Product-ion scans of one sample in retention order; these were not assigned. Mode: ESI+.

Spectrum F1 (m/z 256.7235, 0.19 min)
140.016  999
80.917  385
141.016  212
142.020  158
118.041  140
96.043  125
82.917  119
140.850  100
242.855  76
201.963  73
136.913  68
224.836  68
202.020  63
216.932  63

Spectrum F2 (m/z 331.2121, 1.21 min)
149.060  999
105.035  537
96.936  170
110.067  168
185.005  164
99.996  133
150.062  130
80.039  126
91.053  122
196.926  102
194.961  97
151.067  95
327.888  95
161.942  91

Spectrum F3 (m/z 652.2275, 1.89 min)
337.104  999
338.104  249
516.916  149
466.519  145
256.915  132
339.122  130
104.958  113
260.913  113
345.146  111
308.806  109
520.728  105
548.975  105
382.041  101
409.923  98

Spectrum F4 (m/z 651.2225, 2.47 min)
337.109  999
163.061  231
339.096  192
263.059  176
338.107  158
127.042  156
168.037  154
176.032  151
182.033  151
272.062  147
222.057  144
585.136  142
200.138  137
458.074  137

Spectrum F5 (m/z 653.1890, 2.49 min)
337.106  999
338.107  264
263.056  106
572.172  96
125.895  90
152.060  90
370.034  88
325.184  87
320.093  80
455.945  80
472.511  80
463.943  79
553.217  77
518.123  74

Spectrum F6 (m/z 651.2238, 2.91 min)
337.106  999
290.848  143
189.874  137
297.160  135
338.107  135
94.947  130
201.082  128
292.984  128
185.095  126
199.186  126
362.169  124
181.095  122
298.121  122
507.285  122

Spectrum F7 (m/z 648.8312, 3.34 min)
337.108  999
593.267  235
492.256  210
338.107  184
335.145  177
561.363  175
568.217  175
245.146  170
336.117  170
350.082  168
605.338  168
116.071  163
127.051  161
548.234  161

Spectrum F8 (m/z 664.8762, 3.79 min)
213.160  999
185.165  525
284.196  231
484.317  225
254.147  183
359.194  180
199.181  172
549.788  166
385.244  164
227.175  158
262.146  158
339.246  158
383.269  156
655.873  156

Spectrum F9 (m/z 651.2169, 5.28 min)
337.103  999
338.108  234
325.237  164
233.188  153
246.989  120
302.191  118
341.298  116
509.212  113
344.157  111
348.088  111
296.164  109
339.105  106
361.208  106
295.959  98

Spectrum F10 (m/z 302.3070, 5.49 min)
302.308  999
284.295  340
117.071  161
128.068  144
159.044  144
286.303  139
113.061  135
273.113  135
145.103  133
159.208  131
244.114  126
157.060  122
152.964  120
119.089  113

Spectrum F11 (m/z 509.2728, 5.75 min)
509.272  999
105.074  110
233.049  101
201.166  99
365.141  98
133.021  96
215.184  95
156.047  93
209.120  93
169.043  92
257.198  92
434.245  90
107.086  89
258.191  89

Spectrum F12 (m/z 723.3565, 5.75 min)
723.353  999
337.105  113
211.062  97
219.167  92
447.694  92
343.191  91
580.197  90
371.167  87
424.180  86
532.249  86
720.380  84
551.283  82
301.149  80
284.741  78

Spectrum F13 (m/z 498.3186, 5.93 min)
326.306  999
266.285  534
327.309  252
267.288  200
284.295  79
345.327  73
308.300  72
344.317  66
285.297  60
285.164  59
163.004  56
355.178  55
108.890  54
326.263  54

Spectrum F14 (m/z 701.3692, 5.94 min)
701.369  999
337.106  195
338.117  65
290.147  55
263.233  51
258.115  47
696.975  45
248.137  43
339.102  41
263.146  41
178.972  40
641.334  40
277.175  38
358.276  38

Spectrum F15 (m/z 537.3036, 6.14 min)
537.302  999
159.121  116
187.153  101
104.106  84
375.249  79
179.129  76
105.068  73
49.907  69
133.064  66
134.108  63
261.186  62
143.031  61
105.118  59
242.289  59

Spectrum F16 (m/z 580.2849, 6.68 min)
353.267  999
354.267  247
301.144  218
249.003  168
395.275  118
315.277  84
341.055  76
230.996  63
355.269  58
338.104  53
125.135  53
233.128  52
180.091  51
342.060  51

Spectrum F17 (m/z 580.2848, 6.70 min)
353.268  999
354.271  327
230.994  179
149.019  170
341.052  150
249.008  123
145.104  104
301.143  100
481.318  96
314.283  94
396.286  94
461.304  92
395.281  85
255.111  80

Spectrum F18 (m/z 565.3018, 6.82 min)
339.288  999
340.292  296
133.101  151
212.988  112
249.010  112
107.092  106
232.110  103
318.278  103
373.968  100
151.047  96
494.217  96
479.241  93
231.075  92
172.010  90

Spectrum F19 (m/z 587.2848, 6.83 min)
587.282  999
362.226  148
584.899  142
467.293  138
175.153  135
137.832  133
194.085  127
551.344  125
488.141  123
362.173  119
465.245  119
570.335  119
483.454  117
109.033  115

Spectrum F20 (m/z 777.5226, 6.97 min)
393.236  999
411.249  923
394.238  559
412.249  344
371.258  294
447.176  203
403.277  180
400.249  160
205.084  154
466.328  144
449.354  139
109.101  137
389.262  135
478.118  133

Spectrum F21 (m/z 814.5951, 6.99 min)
349.274  999
466.329  541
350.277  347
467.334  88
312.325  76
448.320  75
351.277  49
468.337  43

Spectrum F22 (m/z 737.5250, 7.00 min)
389.267  999
371.255  870
372.254  391
403.277  205
375.252  182
390.267  176
325.175  148
185.079  142
205.084  142
310.142  142
407.235  142
174.097  135
640.414  131
470.288  127

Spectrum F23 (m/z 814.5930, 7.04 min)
466.330  999
349.274  692
467.330  326
488.314  183
445.269  154
350.279  138
294.315  125
493.289  90
312.326  86
392.287  83
489.315  76
448.312  75
482.374  66
511.309  57

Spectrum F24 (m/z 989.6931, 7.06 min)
524.372  999
525.373  542
466.330  151
546.357  136
506.359  68
526.377  67
645.299  59
548.358  56
467.329  48
507.364  46
510.291  45

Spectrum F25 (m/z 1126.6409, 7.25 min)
526.313  999
341.305  299
508.307  249
527.315  210
342.309  121
397.227  109
509.305  98
403.326  93
425.265  91
548.294  85
769.163  84
260.055  79
321.175  78
504.337  76

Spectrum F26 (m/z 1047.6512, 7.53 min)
417.298  999
399.288  495
418.301  338
400.292  121
532.368  58
419.306  46
420.293  44
544.374  44
610.361  43
255.725  41
413.213  40
609.330  40

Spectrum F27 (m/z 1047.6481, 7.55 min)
417.298  999
399.287  429
418.300  360
400.303  117
419.295  95
1009.562  88
104.108  86
654.377  83
532.361  78
269.113  68
417.373  68
440.291  68
542.266  67
653.333  67

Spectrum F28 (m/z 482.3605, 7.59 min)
184.074  999
125.001  355
337.119  300
482.359  296
104.109  221
338.103  202
150.137  146
161.134  146
197.026  142
143.012  140
86.096  138
230.097  138
217.129  136
441.294  136

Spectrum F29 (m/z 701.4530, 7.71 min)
373.214  999
374.221  460
337.102  403
385.274  199
375.214  111
137.061  82
386.280  82
387.144  81
282.188  77
135.118  74
435.302  74
335.186  72
181.088  71
370.149  70

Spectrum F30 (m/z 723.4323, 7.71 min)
373.212  999
409.272  227
338.103  201
379.227  184
337.108  172
374.220  164
385.312  144
140.070  140
367.197  134
377.366  128
139.074  126
372.033  120
606.557  118
115.044  115

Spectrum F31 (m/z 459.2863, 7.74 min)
459.283  999
199.054  658
121.104  557
211.117  493
117.007  487
133.108  468
125.133  449
292.179  449
79.055  424
337.205  424
122.108  417
135.113  417
191.010  417
237.144  417

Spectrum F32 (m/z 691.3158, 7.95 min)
691.308  999
515.315  176
431.230  135
131.087  133
162.087  131
337.111  131
532.594  131
231.151  129
434.307  125
335.208  121
471.337  121
254.097  119
315.197  119
263.011  117

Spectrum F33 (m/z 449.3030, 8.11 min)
449.304  999
171.187  165
263.101  145
184.978  141
379.171  141
390.181  139
446.210  136
233.915  132
387.214  126
123.047  122
369.300  122
141.048  118
98.988  112
385.269  110

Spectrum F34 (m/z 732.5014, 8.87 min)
732.501  999
337.105  273
248.820  203
728.191  193
372.118  184
417.299  179
584.111  174
305.105  158
445.228  153
561.366  148
336.158  146
729.623  146
117.091  141
234.755  141

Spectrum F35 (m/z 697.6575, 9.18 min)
360.322  999
361.328  197
410.169  195
133.101  167
232.146  160
172.047  150
360.378  150
639.425  150
352.852  146
172.107  143
110.108  141
350.142  139
351.177  139
403.166  139

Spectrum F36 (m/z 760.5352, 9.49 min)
760.533  999
493.267  125
125.022  100
466.337  100
223.883  99
337.109  96
103.044  95
498.295  89
367.279  88
306.074  86
366.951  85
254.049  84
640.460  84
690.342  84

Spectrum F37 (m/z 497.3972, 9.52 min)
497.397  999
494.566  303
495.569  264
200.859  144
369.190  142
251.184  140
372.261  140
156.147  134
176.067  132
271.292  126
107.084  124
135.074  122
315.070  122
175.048  115

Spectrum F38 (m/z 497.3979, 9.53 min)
497.398  999
80.949  128
108.088  104
495.573  86
494.575  65
135.079  62
109.101  61
125.018  56
130.060  56
231.795  53
233.025  53
138.143  52
317.176  52
331.904  52

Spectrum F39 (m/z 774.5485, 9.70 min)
774.551  999
337.108  151
110.071  99
177.110  94
386.112  94
411.237  91
479.067  91
607.198  88
224.180  86
243.940  86
253.217  86
608.442  83
270.242  82
173.130  80

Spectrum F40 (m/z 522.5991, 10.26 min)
522.601  999
270.311  164
265.176  129
219.100  124
119.087  111
111.123  100
162.996  99
252.920  99
152.102  98
210.096  95
80.949  92
489.364  84
233.132  83
246.109  83

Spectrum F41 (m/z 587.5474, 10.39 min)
587.547  999
429.329  127
151.015  113
273.122  78
147.017  74
553.240  71
255.061  70
216.920  67
261.073  67
135.002  65
423.222  65
473.314  65
519.245  62
162.051  61

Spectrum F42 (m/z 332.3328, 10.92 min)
149.060  999
91.053  382
240.268  365
241.265  204
90.983  167
105.038  155
123.832  142
254.141  134
277.175  130
93.071  126
150.061  124
184.085  120
124.084  116
106.035  112

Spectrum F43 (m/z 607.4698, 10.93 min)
355.069  999
356.073  365
561.426  359
521.393  357
418.999  311
299.062  309
149.049  291
239.098  277
399.325  238
439.352  210
400.985  200
221.083  198
286.010  190
285.011  186

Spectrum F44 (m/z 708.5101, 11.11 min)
551.328  999
607.390  843
663.449  761
608.398  446
664.459  421
552.333  363
495.265  346
496.270  222
439.192  217
609.393  209
665.446  153
216.918  120
552.403  115
427.087  114

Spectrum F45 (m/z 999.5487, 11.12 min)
337.105  999
338.109  304
339.111  154
685.438  78
686.437  56
141.121  47
336.154  47
132.952  46
93.934  45
351.393  45
333.187  44
290.987  42
338.216  42
741.093  41

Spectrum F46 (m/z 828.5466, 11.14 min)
166.098  999
165.115  270
166.121  162
167.085  154
167.105  153
389.294  145
167.136  135
124.088  119
620.851  117
95.084  111
158.966  111
338.999  108
149.089  106
168.084  101

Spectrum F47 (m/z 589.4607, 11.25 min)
589.460  999
587.547  510
216.924  145
310.309  111
135.013  108
459.328  105
258.850  101
308.123  101
147.041  99
153.070  99
529.228  99
176.067  98
103.016  96
136.048  94

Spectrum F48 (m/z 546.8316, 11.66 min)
216.924  999
337.104  991
226.950  918
342.867  666
158.969  634
190.024  577
253.176  577
265.107  569
309.128  528
335.910  520
236.984  487
311.123  487
147.002  479
254.839  471

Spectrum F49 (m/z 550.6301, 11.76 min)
550.630  999
163.000  120
282.299  110
213.014  107
104.009  101
241.044  100
337.102  96
255.125  94
293.925  93
507.340  91
548.265  91
87.978  89
165.087  89
194.150  89

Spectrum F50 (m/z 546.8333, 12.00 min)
337.104  999
226.954  853
216.927  698
80.950  620
272.001  620
177.113  586
233.044  568
147.017  542
168.037  542
274.883  534
419.008  534
471.208  534
257.030  517
268.967  517

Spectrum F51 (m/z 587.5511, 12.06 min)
587.548  999
104.012  191
460.332  181
454.241  171
177.124  162
216.927  158
551.890  152
256.950  148
453.242  148
139.084  139
187.112  137
245.122  137
455.247  137
125.071  135

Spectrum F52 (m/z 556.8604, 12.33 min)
158.965  999
216.926  914
135.106  451
267.085  440
80.953  435
233.077  423
501.272  412
286.195  406
107.966  395
306.982  395
203.108  384
294.950  378
96.927  367
221.113  361

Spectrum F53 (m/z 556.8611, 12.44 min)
226.948  999
216.921  519
281.143  467
157.087  460
203.181  447
397.082  440
329.161  427
111.114  421
312.963  421
177.089  414
293.938  414
301.269  401
541.026  401
233.049  394

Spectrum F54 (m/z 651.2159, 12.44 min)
337.107  999
226.950  158
337.140  134
244.033  126
296.013  126
229.103  112
211.108  107
460.865  107
132.998  105
265.965  103
216.935  102
262.943  102
233.086  100
300.890  98

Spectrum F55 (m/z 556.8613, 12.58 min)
216.920  999
226.954  989
206.893  918
163.006  795
210.056  785
173.015  744
139.070  714
221.134  703
163.077  693
177.068  673
80.949  642
169.087  632
259.109  622
280.148  601

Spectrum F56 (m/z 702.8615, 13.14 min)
226.951  999
158.965  260
362.927  211
381.971  134
216.923  117
410.854  111
462.933  111
162.996  102
231.129  99
233.034  97
453.284  94
227.955  91
276.883  91
434.480  91

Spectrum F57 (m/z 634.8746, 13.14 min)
226.954  999
430.920  266
294.938  242
362.929  226
221.093  126
113.149  119
347.870  112
90.976  111
199.043  111
407.877  109
270.867  105
456.094  105
365.106  104
498.898  104

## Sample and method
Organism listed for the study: Porites
Acquired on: maXis
Sample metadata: method: maXis QTOF
Study: Coral Interface Metabolomics
Keywords: Coral
